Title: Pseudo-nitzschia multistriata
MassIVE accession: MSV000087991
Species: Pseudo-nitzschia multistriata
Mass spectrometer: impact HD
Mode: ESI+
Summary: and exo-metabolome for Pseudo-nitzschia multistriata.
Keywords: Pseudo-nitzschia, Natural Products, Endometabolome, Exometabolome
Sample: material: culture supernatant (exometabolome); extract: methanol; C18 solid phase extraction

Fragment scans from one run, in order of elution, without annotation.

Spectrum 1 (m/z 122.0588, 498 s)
strong (>30%): 122.058
medium (5-30%): 76.992 79.007 95.007 105.004 106.026 107.032 120.043

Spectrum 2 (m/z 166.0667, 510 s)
strong (>30%): 124.049
medium (5-30%): 83.016 120.041 148.056

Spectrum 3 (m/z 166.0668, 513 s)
strong (>30%): 124.050
medium (5-30%): 83.014 125.054 148.054
weak (<5%): 138.020 148.076

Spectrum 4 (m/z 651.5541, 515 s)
strong (>30%): 651.554
weak (<5%): 123.007 137.021 177.057 181.052 182.061 197.053 206.101 209.054 221.098 225.052 237.089 253.085 293.140 309.154 311.133 323.124 324.151 329.138 333.121 337.168 349.182 351.165 357.144 365.142 383.195 385.171 421.174 439.203 483.248 535.281 569.309 579.924 648.497 649.405 649.454

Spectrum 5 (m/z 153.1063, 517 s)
strong (>30%): 153.106
medium (5-30%): 96.039 111.051 125.070
weak (<5%): 98.040 114.051

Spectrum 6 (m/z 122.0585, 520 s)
strong (>30%): 106.025 122.059
medium (5-30%): 79.008 81.024 94.021 107.031 120.042
weak (<5%): 80.010 95.007 105.003 108.038

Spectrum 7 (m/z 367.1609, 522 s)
strong (>30%): 104.949 132.951 165.021 179.038 179.075 181.054 193.053 205.018 209.051 237.087 279.098 306.123 309.146 324.309 365.184 365.208

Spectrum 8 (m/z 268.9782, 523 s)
strong (>30%): 104.951
medium (5-30%): 186.967
weak (<5%): 105.954 107.926 122.965 188.983 213.087

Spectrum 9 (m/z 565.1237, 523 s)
strong (>30%): 565.123
medium (5-30%): 104.951 172.951 186.966 254.959 268.979
weak (<5%): 166.977 182.942 209.052 251.105 268.037 270.043 276.892 279.133 293.152 295.135 296.318 298.332 307.131 309.075 318.908 333.185 337.147 338.993 339.139 349.186 355.914 399.187 401.216 436.960 437.193 437.968 529.896 562.394 563.104 563.380

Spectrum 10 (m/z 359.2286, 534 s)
strong (>30%): 359.228
medium (5-30%): 87.977 104.951 316.914
weak (<5%): 72.950 209.050 275.106 277.154 318.914 334.927 335.932 336.928

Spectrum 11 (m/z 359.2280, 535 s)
strong (>30%): 359.229
medium (5-30%): 87.977 316.916
weak (<5%): 89.974 90.933 177.057 228.860 277.067 315.106 318.918 336.925

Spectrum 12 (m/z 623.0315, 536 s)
strong (>30%): 477.983 540.002 623.030
medium (5-30%): 331.941 393.961 413.970 415.963 455.979 457.980 475.986 541.004 558.013
weak (<5%): 287.933 351.948 353.944 395.960 411.972 478.969 519.998 559.021

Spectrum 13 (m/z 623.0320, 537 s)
strong (>30%): 477.982 540.002 623.032
medium (5-30%): 331.939 351.944 393.961 413.966 415.964 455.980 475.989 541.002 558.012
weak (<5%): 269.916 287.931 289.927 457.984 478.977 559.017

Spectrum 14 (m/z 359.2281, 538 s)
strong (>30%): 359.230
medium (5-30%): 87.978 209.874 258.874 316.917
weak (<5%): 163.042 191.860 218.874 227.890 233.069 242.903 259.873 296.911

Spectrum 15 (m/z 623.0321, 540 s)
strong (>30%): 477.983 540.003 623.033
medium (5-30%): 331.941 351.949 393.960 413.967 415.966 455.978 457.980 475.989 541.007 558.013
weak (<5%): 287.929 289.930 353.944 478.984

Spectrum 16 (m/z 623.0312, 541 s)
strong (>30%): 477.983 540.003 623.032
medium (5-30%): 289.924 331.938 351.948 393.961 413.967 415.963 455.981 457.977 475.989 541.002 558.013
weak (<5%): 353.942 373.953 559.016

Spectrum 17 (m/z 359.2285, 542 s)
strong (>30%): 359.228
medium (5-30%): 87.977 316.917
weak (<5%): 93.026 160.012 161.937 212.998 250.872 274.879 282.084 288.912 295.901 336.917

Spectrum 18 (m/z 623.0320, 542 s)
strong (>30%): 477.984 540.003 623.033
medium (5-30%): 289.925 331.940 351.949 393.960 413.970 415.965 455.981 475.988 541.007 558.014
weak (<5%): 125.954 287.930 457.979 478.982 559.014

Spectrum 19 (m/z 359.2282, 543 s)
strong (>30%): 359.229
medium (5-30%): 87.977
weak (<5%): 250.875 290.866 316.915 336.923

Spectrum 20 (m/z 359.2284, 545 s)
strong (>30%): 359.227
medium (5-30%): 87.976
weak (<5%): 106.021 185.085 232.861 234.880 250.865 251.874 259.879 295.993 316.916 337.922

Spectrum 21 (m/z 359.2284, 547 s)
strong (>30%): 87.978 359.230
medium (5-30%): 89.974 250.979 268.886 292.881 316.913 318.915
weak (<5%): 97.024 240.888 250.864

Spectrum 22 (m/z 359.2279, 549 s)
strong (>30%): 87.977 359.229
medium (5-30%): 250.874 259.079 316.912
weak (<5%): 97.021 134.026 146.042 150.937 182.058 268.886 270.934 273.014 275.883 292.893

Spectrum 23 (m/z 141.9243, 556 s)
strong (>30%): 111.982 112.990
medium (5-30%): 72.890 90.905 96.965 98.932 113.995 116.947 126.002
weak (<5%): 120.977

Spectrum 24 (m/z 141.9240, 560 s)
strong (>30%): 112.990
medium (5-30%): 60.935 72.890 78.951 90.906 96.965 111.982 119.920 119.986 126.000 138.985
weak (<5%): 67.887 101.912 120.972

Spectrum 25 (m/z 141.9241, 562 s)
strong (>30%): 111.982 112.990
medium (5-30%): 98.985 113.997 116.935 126.002 131.940 138.983
weak (<5%): 70.947 72.890 96.966 101.907 121.979

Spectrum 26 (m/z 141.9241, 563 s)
strong (>30%): 111.982 112.991 126.001
medium (5-30%): 60.935 72.889 78.950 80.004 84.965 90.903 96.965 98.932 98.985 138.983
weak (<5%): 70.949 131.936

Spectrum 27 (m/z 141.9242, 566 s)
strong (>30%): 112.990
medium (5-30%): 72.888 90.903 96.966 98.982 111.983 121.927 126.001 138.984
weak (<5%): 60.936 71.955 98.970 113.926 116.934 120.972 126.929 139.992

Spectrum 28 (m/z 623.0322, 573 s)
strong (>30%): 477.983 540.003 623.032
medium (5-30%): 331.940 351.948 393.960 413.967 415.964 455.980 475.987 541.007 558.014
weak (<5%): 287.931 289.926 353.942 457.977 478.984 559.019

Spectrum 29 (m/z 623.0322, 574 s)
strong (>30%): 477.984 540.003 623.032
medium (5-30%): 289.926 331.939 351.947 393.961 413.969 415.963 455.981 475.987 541.006 558.014
weak (<5%): 333.936 353.943 395.955 457.977 478.984

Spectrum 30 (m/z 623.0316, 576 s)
strong (>30%): 477.984 540.003 623.032
medium (5-30%): 289.926 331.940 351.946 393.961 413.968 415.963 455.980 457.976 475.989 541.005 558.013
weak (<5%): 290.910 353.943 395.956 478.983 559.016

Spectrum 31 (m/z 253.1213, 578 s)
strong (>30%): 132.922 150.936 203.912
medium (5-30%): 148.940 167.943 168.949 173.956 185.900 204.918 209.957
weak (<5%): 87.978 90.902 93.029 107.045 109.024 131.913 135.042 149.928 151.938 153.947 159.086 165.948 167.889 168.899 172.958 173.934 177.058 186.910 188.901 191.944 191.968 195.073 205.914 206.920 231.980 253.120

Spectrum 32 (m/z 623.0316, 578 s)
strong (>30%): 540.003 623.032
medium (5-30%): 331.940 351.947 393.961 413.968 415.963 455.981 475.988 477.983 541.005 558.014
weak (<5%): 289.926 353.943 457.978

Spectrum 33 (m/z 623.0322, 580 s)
strong (>30%): 540.003 558.015 623.032
medium (5-30%): 331.940 351.948 393.960 413.967 415.963 455.981 457.974 475.987 477.984 541.006
weak (<5%): 269.918 289.925 290.912 373.954 395.958 478.979 559.015
